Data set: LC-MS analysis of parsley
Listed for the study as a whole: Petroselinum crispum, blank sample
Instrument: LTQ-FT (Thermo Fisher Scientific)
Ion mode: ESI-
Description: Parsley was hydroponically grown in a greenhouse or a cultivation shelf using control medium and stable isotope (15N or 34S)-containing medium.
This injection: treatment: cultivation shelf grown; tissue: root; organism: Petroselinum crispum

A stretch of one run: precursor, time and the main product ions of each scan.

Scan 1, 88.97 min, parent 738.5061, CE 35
strong (>30%): 280.320 721.393
medium (5-30%): 309.816 396.173 476.543 525.557 554.336 563.228 610.001 633.116 675.902 693.007 695.408 703.145

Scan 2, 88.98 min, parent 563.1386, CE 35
strong (>30%): 269.130
medium (5-30%): 347.351 365.360 431.193
weak (<5%): 255.308 366.242 391.402 402.358 443.259 517.052 519.430 534.307 545.194 555.243

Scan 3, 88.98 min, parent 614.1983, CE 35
strong (>30%): 193.185 313.334 346.195 483.479 508.380 512.389 521.574 530.264 556.268 557.439 569.445 578.000 595.971 596.940

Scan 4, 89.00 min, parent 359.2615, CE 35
strong (>30%): 341.304
medium (5-30%): 343.376
weak (<5%): 297.313 313.088 315.172 323.359

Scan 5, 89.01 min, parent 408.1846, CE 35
strong (>30%): 330.269 389.354 390.349
weak (<5%): 344.427 364.362

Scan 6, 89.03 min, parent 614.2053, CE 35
strong (>30%): 523.562 567.056 568.873 570.288 576.044 595.826 596.881
medium (5-30%): 444.360 551.813 571.105 586.261 586.890 598.298 600.310

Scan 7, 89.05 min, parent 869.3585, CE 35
strong (>30%): 525.289 597.185 822.486 823.497 824.724 839.184 850.617 851.742
medium (5-30%): 306.153 639.496 707.265 781.665 796.646 837.438

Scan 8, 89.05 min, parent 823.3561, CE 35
strong (>30%): 269.129 563.273 691.323
medium (5-30%): 276.928 397.226 443.188 567.438 585.555 777.739 805.482 814.760
weak (<5%): 533.255 673.525 800.900

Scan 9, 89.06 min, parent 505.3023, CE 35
strong (>30%): 249.183 459.533 487.436
medium (5-30%): 267.193 279.985 336.976 358.163 401.167 421.062 461.369 467.784 469.242 486.724 488.508

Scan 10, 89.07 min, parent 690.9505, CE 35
strong (>30%): 342.352 416.506 456.269 561.503 575.244 610.492 632.740 643.910 644.842 647.382 654.130 655.727 667.953 672.403

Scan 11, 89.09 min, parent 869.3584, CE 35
strong (>30%): 448.293 497.107 714.889 722.834 793.824 822.524 831.348 837.537 850.693
medium (5-30%): 531.285 551.533 779.554 810.744 851.706

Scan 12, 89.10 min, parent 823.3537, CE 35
strong (>30%): 269.171 563.254 691.542
medium (5-30%): 431.378 443.204 545.137 567.390 585.472 644.732 673.553 780.470 804.582 805.688
weak (<5%): 644.004

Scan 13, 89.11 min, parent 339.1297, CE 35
strong (>30%): 207.105 321.320
medium (5-30%): 183.049 285.051 295.364 323.294
weak (<5%): 113.055 160.977 210.138 233.216 253.246 293.144 303.045 335.195

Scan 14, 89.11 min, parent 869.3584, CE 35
strong (>30%): 492.800 526.618 566.356 584.430 643.666 652.581 754.377 773.617 801.499 824.623 825.507 851.303 852.549 861.566

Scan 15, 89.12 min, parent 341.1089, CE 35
strong (>30%): 179.044 297.201 323.319
medium (5-30%): 112.943 118.929 142.934 161.086 257.237 285.011 294.758 305.306 311.376 324.401 332.249

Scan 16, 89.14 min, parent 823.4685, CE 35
strong (>30%): 269.060 563.286 691.410
medium (5-30%): 397.235 545.261 567.302 585.364 673.342 692.166 779.376 805.428
weak (<5%): 311.148 443.258 643.016

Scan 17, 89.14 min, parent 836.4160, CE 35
strong (>30%): 515.457 642.039 686.780 716.697 724.591 766.205 773.572 789.869 790.530 792.366 804.495 818.795 820.132
medium (5-30%): 487.418

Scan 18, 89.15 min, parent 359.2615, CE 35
strong (>30%): 341.292
weak (<5%): 285.008 313.175 315.270 325.180 342.198 343.417

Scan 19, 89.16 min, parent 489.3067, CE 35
strong (>30%): 443.212 445.192 454.394
medium (5-30%): 279.286 404.898 417.345 433.428 453.354 471.189
weak (<5%): 343.326 380.872 385.272 425.148 473.182

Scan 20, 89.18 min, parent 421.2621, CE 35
strong (>30%): 339.328 341.054 357.364 375.088 377.258 403.372
medium (5-30%): 127.070 209.147 237.300 238.148 253.138 267.274 349.364 378.042

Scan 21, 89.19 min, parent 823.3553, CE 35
strong (>30%): 269.156 563.245 585.394
medium (5-30%): 270.046 397.181 443.170 545.228 546.315 564.348 567.383 586.403 691.404 692.541 805.689

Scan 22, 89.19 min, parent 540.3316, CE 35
strong (>30%): 480.401
medium (5-30%): 494.316
weak (<5%): 242.190 348.102 370.445 388.848 411.249 425.323 437.879 467.118 472.123 496.386 502.126 522.753

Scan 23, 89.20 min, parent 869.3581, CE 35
strong (>30%): 851.685 852.698
medium (5-30%): 559.297 562.420 597.845 731.876 739.732 779.491 809.901 823.633 824.535 834.529 835.688 863.326

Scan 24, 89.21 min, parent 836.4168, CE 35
strong (>30%): 790.622 792.690 818.034
medium (5-30%): 506.250 577.987 596.860 732.409 736.476 750.314 755.929 799.946 803.476 812.995 818.798

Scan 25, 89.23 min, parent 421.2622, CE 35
strong (>30%): 357.297 374.848 377.146 403.332
medium (5-30%): 209.146 211.221 293.288 319.163 321.238 352.964 359.342 360.183 378.400 405.426

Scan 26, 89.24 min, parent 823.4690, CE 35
strong (>30%): 269.176 563.353 691.403
medium (5-30%): 311.158 397.298 442.884 545.330 567.396 585.283 805.543
weak (<5%): 661.653 697.548 743.508 777.109

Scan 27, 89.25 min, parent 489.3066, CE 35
strong (>30%): 443.208 454.235
medium (5-30%): 211.098 279.254 281.232 298.681 327.758 341.143 405.243 428.880 445.404 471.357
weak (<5%): 397.372 426.518

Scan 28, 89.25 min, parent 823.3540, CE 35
strong (>30%): 269.070 691.414
medium (5-30%): 270.188 311.144 397.349 443.241 545.356 563.332 564.328 567.471 585.423 692.412 805.420 806.093

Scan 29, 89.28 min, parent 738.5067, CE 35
strong (>30%): 279.341
medium (5-30%): 608.771 720.676
weak (<5%): 307.171 364.175 476.247 481.998 544.650 554.566 563.284 617.983 626.066 645.562 666.146

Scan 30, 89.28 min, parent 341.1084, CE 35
strong (>30%): 179.042 297.317 323.391
medium (5-30%): 112.972 118.973 143.019 161.091 209.052 257.265 269.091 279.255 295.195 324.174 325.383

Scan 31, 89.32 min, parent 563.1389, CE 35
strong (>30%): 269.109
medium (5-30%): 431.056 443.237 460.785 517.187
weak (<5%): 306.273 391.352 410.311 413.357 495.667 519.324 524.926 544.841 545.715

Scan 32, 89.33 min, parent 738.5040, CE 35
strong (>30%): 279.314
medium (5-30%): 476.391 720.382
weak (<5%): 250.892 273.788 465.655 681.342 692.143 693.694 696.803 702.048 710.219 718.185 719.101

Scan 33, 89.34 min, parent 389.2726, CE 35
strong (>30%): 371.315
medium (5-30%): 343.352 372.415 373.435
weak (<5%): 345.110 361.117 374.333

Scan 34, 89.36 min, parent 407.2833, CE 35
strong (>30%): 389.361
medium (5-30%): 343.388
weak (<5%): 329.333 361.117

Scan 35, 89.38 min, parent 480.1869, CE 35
strong (>30%): 255.307 417.350
medium (5-30%): 269.304 311.678 379.296 399.256 421.241 434.406 435.521 443.243 461.555 462.284 463.484 464.348

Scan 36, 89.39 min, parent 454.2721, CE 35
strong (>30%): 408.332
medium (5-30%): 175.008 400.045 407.346 418.125 436.035
weak (<5%): 176.005 286.330 300.178 314.249 356.248 358.362 370.228 410.149

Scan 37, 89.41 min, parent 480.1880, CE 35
strong (>30%): 144.974 175.061 313.277 350.026 399.285 417.290 433.459 451.709 461.709 463.193
medium (5-30%): 245.284 338.692 339.342 412.341

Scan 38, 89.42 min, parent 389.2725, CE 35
strong (>30%): 371.341
medium (5-30%): 343.250 372.270 373.326
weak (<5%): 148.808 345.319 353.196 355.255 374.274

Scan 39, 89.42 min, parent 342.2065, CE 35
strong (>30%): 298.281
medium (5-30%): 323.377
weak (<5%): 161.167 171.972 179.136 179.966 242.167 249.266 256.116 279.167 296.178 299.317 325.403 326.283

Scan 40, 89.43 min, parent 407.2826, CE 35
strong (>30%): 389.334
medium (5-30%): 343.407
weak (<5%): 311.102 329.299 360.927

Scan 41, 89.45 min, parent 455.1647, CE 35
strong (>30%): 174.966 399.158 408.357 409.429 417.315
medium (5-30%): 299.219 301.283 313.278 325.158 339.241 355.234 357.060 401.091 436.970

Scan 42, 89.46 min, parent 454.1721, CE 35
strong (>30%): 175.030 407.371 408.363
medium (5-30%): 175.990 300.318 314.348 356.341 400.237 418.094 436.019
weak (<5%): 326.166 340.059 358.429 435.166

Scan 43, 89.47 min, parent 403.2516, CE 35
strong (>30%): 339.418 357.197 359.258 385.300 387.331
medium (5-30%): 135.014 306.292 307.185 308.074 353.153 358.212 367.102 384.259 386.279

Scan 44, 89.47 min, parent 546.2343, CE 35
strong (>30%): 174.966 339.155 355.126 393.414 399.244 416.864 417.506 444.473 502.544 513.140 514.533 527.426 528.764
medium (5-30%): 491.661

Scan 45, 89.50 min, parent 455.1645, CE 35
strong (>30%): 175.028 399.261 408.347 409.317 417.182
medium (5-30%): 176.004 299.289 339.027 355.318 401.131 418.330 419.302 435.919 437.318

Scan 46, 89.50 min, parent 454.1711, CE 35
strong (>30%): 175.040 407.369 408.361
medium (5-30%): 175.976 300.153 340.284 355.327 356.341 399.184 400.308 417.117 418.158 435.288 436.126

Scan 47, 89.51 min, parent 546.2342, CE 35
strong (>30%): 174.859 417.308 500.152 528.441
medium (5-30%): 339.395 355.425 399.164 431.376 474.681 484.225 502.388 508.398 510.665 523.731

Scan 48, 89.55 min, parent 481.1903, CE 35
strong (>30%): 255.223 437.325
medium (5-30%): 256.204 331.142 356.419 400.028 417.170 417.930 435.293 436.062 449.419 452.758 462.338 463.436

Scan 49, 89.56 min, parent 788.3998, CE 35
strong (>30%): 357.667 370.237 417.396 456.415 457.360 458.250 642.617 737.461 742.318 756.687 768.491 770.301
medium (5-30%): 299.259 524.261

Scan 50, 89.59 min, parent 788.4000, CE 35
strong (>30%): 339.360 352.429 355.143 357.263 399.326 417.272 456.237 457.299 458.301 742.457 770.205
medium (5-30%): 696.196 745.548 749.943

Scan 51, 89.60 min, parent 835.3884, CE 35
strong (>30%): 784.201 790.560 817.531
medium (5-30%): 464.119 558.430 615.491 643.153 675.254 706.826 715.855 766.640 771.850 788.408 820.909

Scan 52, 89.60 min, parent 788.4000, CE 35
strong (>30%): 339.882 415.470 417.241 458.291 473.064 535.514 603.653 685.689 742.218 743.247 743.853 758.532 771.362
medium (5-30%): 495.249

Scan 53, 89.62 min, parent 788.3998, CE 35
strong (>30%): 417.117 456.220 458.293
medium (5-30%): 295.239 324.239 339.019 356.260 399.183 418.172 457.255 481.114 751.870 771.469 775.628

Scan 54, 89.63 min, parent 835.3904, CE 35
strong (>30%): 448.664 628.742 637.124 659.236 659.844 679.526 694.227 697.421 745.430 817.057 817.845
medium (5-30%): 447.322 503.363 692.894

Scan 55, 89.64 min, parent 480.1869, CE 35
strong (>30%): 463.423
medium (5-30%): 175.074 256.240 281.116 312.981 316.279 395.409 396.853 399.728 418.209 434.983 447.535 449.652 464.466

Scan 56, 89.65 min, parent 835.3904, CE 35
strong (>30%): 790.439 817.588
medium (5-30%): 343.945 476.146 484.163 638.561 697.222 719.303 720.385 726.331 758.316 763.748 791.523 827.245

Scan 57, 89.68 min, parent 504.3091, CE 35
strong (>30%): 307.317
weak (<5%): 196.081 443.243 457.875 468.231

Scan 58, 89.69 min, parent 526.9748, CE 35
strong (>30%): 443.039 463.172 509.268
medium (5-30%): 324.011 383.175 448.313 454.943 480.279 481.305 496.101 504.455
weak (<5%): 406.970 482.554 510.324

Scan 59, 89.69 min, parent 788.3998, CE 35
strong (>30%): 370.324 418.205 459.387 639.732 658.363 671.504 703.994 727.234 771.550 772.376 776.794
medium (5-30%): 313.028 578.457 733.519

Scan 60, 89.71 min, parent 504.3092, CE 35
strong (>30%): 307.369
weak (<5%): 196.046 458.241 460.448 468.255

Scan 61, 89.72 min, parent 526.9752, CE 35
strong (>30%): 443.061 463.091 509.449
medium (5-30%): 357.349 480.235 481.042 483.317
weak (<5%): 227.112 324.051 385.452 387.411 396.985 482.430 508.336

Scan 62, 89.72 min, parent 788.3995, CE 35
strong (>30%): 401.240 458.140 459.400 487.578 596.690 668.364 718.683 727.479 730.392 746.292 754.416 771.744 772.808 775.439

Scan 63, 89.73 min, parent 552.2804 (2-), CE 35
strong (>30%): 180.059 219.880 221.958 456.386 467.522 486.609 508.292 534.246
medium (5-30%): 478.246 488.823 495.179 507.487 533.597 534.902

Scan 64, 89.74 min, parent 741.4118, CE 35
strong (>30%): 487.448 515.163 694.622 697.435
medium (5-30%): 280.219 374.408 427.651 523.376 543.545 578.280 613.986 661.397 702.697 703.616

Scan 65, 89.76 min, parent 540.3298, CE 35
strong (>30%): 480.330
medium (5-30%): 494.319 522.117
weak (<5%): 315.279 436.070 481.421 486.328 496.446 513.254 524.857

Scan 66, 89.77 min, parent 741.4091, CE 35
strong (>30%): 311.339 406.430 408.655 460.229 478.971 555.349 695.277 705.370 723.464 724.540
medium (5-30%): 280.193 505.393 696.606 719.948

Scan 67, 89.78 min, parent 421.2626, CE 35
strong (>30%): 339.382 357.261 375.060 403.320
medium (5-30%): 288.281 325.369 331.052 343.388 353.430 361.431 375.781 377.414 385.356 393.219

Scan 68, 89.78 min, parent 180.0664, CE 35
strong (>30%): 137.934
medium (5-30%): 109.931 126.015 136.108 152.056 162.028
weak (<5%): 81.958 96.985 97.981 108.046 124.136 134.044 163.088 164.884

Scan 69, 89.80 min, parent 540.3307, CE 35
strong (>30%): 480.326
medium (5-30%): 494.160
weak (<5%): 394.125 458.837 460.428 469.153 480.930 482.400 496.002 499.404 502.184 511.916 522.072 523.228

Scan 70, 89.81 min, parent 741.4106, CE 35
strong (>30%): 412.344 562.269 587.384 653.118 674.050 678.016 696.641 698.370 711.303 724.019 724.941
medium (5-30%): 652.233 675.161 690.458

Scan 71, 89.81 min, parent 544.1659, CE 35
strong (>30%): 497.807 499.206 506.170 526.423 527.318
medium (5-30%): 180.121 362.234 370.294 415.373 470.332 484.164 489.410 508.294 516.364

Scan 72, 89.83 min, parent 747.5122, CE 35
strong (>30%): 281.343 417.277 488.408 505.316 679.362 701.653 729.324
medium (5-30%): 389.077 485.166 509.509 579.055 618.791 711.873 715.532

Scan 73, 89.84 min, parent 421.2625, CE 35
strong (>30%): 339.376 357.294 375.175
medium (5-30%): 241.019 254.264 281.167 301.070 325.326 330.252 341.300 353.243 377.442 389.301 406.290

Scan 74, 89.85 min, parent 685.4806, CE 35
strong (>30%): 279.214
medium (5-30%): 422.244 423.430 434.376 535.226 539.091 585.282 617.063 631.885 638.725 641.558 667.332 668.410
weak (<5%): 415.249

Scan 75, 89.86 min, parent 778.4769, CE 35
strong (>30%): 448.336 481.180 524.343 657.316 718.494 731.873 732.728 760.483
medium (5-30%): 447.526 465.508 476.021 550.411 665.544 741.636

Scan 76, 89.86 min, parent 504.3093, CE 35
strong (>30%): 307.307 308.380
weak (<5%): 196.020 213.990 249.012 443.419 458.955 459.665 460.890 469.337

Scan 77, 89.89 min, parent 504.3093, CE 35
strong (>30%): 307.343
weak (<5%): 196.251 213.911 459.480 487.168

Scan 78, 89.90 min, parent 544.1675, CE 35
strong (>30%): 180.094 281.089 370.158 420.703 448.292 452.238 472.393 490.322 498.432 499.370 500.062 507.560 525.336 526.251

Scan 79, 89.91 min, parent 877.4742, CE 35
strong (>30%): 656.131 659.163 743.623 747.294 793.194 814.301 817.732 831.141 834.122 838.107 859.330 860.051
medium (5-30%): 371.281 378.167

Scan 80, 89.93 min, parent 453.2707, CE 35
strong (>30%): 407.382
medium (5-30%): 175.041 417.216
weak (<5%): 299.232 325.302 339.221 355.189 399.180 435.146

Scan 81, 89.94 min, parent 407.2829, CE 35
strong (>30%): 389.356
medium (5-30%): 343.316
weak (<5%): 329.379

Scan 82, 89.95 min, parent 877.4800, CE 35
strong (>30%): 813.007 833.422 859.480
medium (5-30%): 500.095 596.465 621.850 659.342 689.478 815.358 820.393 821.331 835.435 839.342 841.151

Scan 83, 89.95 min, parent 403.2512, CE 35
strong (>30%): 339.265 357.213 359.301 385.082 387.300
medium (5-30%): 152.910 211.007 213.130 214.990 236.900 289.208 340.942 369.210 385.692

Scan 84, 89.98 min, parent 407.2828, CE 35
strong (>30%): 389.333
medium (5-30%): 343.424
weak (<5%): 329.386 361.234

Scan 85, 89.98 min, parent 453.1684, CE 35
strong (>30%): 407.343
medium (5-30%): 174.966
weak (<5%): 339.136 355.378 399.208 406.259 417.209 435.157

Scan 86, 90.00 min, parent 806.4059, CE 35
strong (>30%): 688.858 728.459 759.495 760.606 762.408 788.634
medium (5-30%): 418.166 640.231 661.308 666.421 710.716 744.531 786.251 787.903

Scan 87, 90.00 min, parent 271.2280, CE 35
strong (>30%): 225.103 253.167
medium (5-30%): 209.144 227.218 243.288
weak (<5%): 113.060 167.213 183.088 205.133 214.161 216.221 223.076 228.165 237.156

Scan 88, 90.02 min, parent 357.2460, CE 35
strong (>30%): 339.275
medium (5-30%): 215.108 243.226 257.222 271.320 285.275 299.360 315.293 341.305
weak (<5%): 187.128 227.235 297.291 312.753 321.218

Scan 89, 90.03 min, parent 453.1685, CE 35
strong (>30%): 407.367
medium (5-30%): 435.061
weak (<5%): 175.039 299.176 399.306 417.345

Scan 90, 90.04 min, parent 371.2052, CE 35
strong (>30%): 180.105 209.129 353.148
medium (5-30%): 181.006 207.150 229.250 231.169 309.305 325.155 335.315 337.138 343.275 355.189 356.392

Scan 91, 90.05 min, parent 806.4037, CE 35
strong (>30%): 759.550 760.520 762.367 788.401
medium (5-30%): 578.643 601.404 653.434 713.668 722.636 728.025 738.632 763.103 777.104 778.459
